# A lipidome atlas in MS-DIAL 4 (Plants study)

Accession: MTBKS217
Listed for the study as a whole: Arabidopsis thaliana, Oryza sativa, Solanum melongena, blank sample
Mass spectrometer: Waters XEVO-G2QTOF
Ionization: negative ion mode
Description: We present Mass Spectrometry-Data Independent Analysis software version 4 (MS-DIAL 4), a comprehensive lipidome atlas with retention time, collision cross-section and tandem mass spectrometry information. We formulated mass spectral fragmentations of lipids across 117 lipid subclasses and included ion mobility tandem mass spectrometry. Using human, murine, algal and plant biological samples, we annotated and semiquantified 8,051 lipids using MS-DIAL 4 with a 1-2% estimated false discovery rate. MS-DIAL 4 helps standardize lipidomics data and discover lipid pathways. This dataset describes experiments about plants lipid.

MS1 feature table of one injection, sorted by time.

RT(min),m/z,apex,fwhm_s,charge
4.51,985.523,4.2e2,9,-
4.51,997.523,3.8e2,7,-
4.53,1063.498,6.4e2,8,-
4.53,199.807,2.9e2,8,-
4.53,1111.462,2.7e2,7,-
4.53,1040.557,2.4e2,10,-
4.55,774.604,5.1e2,9,-
4.58,884.644,6.8e2,7,-
4.58,1029.534,3.7e2,9,-
4.58,912.665,3.0e2,9,-
4.59,800.541,5.4e2,13,-
4.59,940.549,4.2e2,7,-
4.59,898.591,3.1e2,4,-
4.61,858.614,7.0e2,7,-
4.61,857.612,4.2e2,10,-
4.61,134.037,2.9e2,11,-
4.61,859.636,2.8e2,7,-
4.61,944.564,2.7e2,7,-
4.61,812.542,2.5e2,7,-
4.61,187.942,2.4e2,10,-
4.63,843.461,6.9e2,5,-
4.63,840.513,6.5e2,5,-
4.63,943.506,2.4e2,4,-
4.64,714.508,3.4e2,8,-
4.65,957.616,6.8e2,4,-
4.65,775.554,3.8e2,5,-
4.65,696.477,3.4e2,7,-
4.65,124.050,6.5e2,3,-
4.65,1015.665,5.1e2,3,-
4.66,982.631,6.5e2,5,-
4.66,584.526,6.5e2,4,-
4.66,665.411,5.0e2,4,-
4.66,698.502,4.0e2,4,-
4.66,601.525,3.6e2,3,-
4.66,1571.196,2.7e2,2,-
4.67,986.633,6.9e2,4,1
4.67,1079.632,4.5e2,4,1
4.67,697.489,2.9e2,3,-
4.67,732.590,2.7e2,5,-
4.68,136.052,4.8e2,9,-
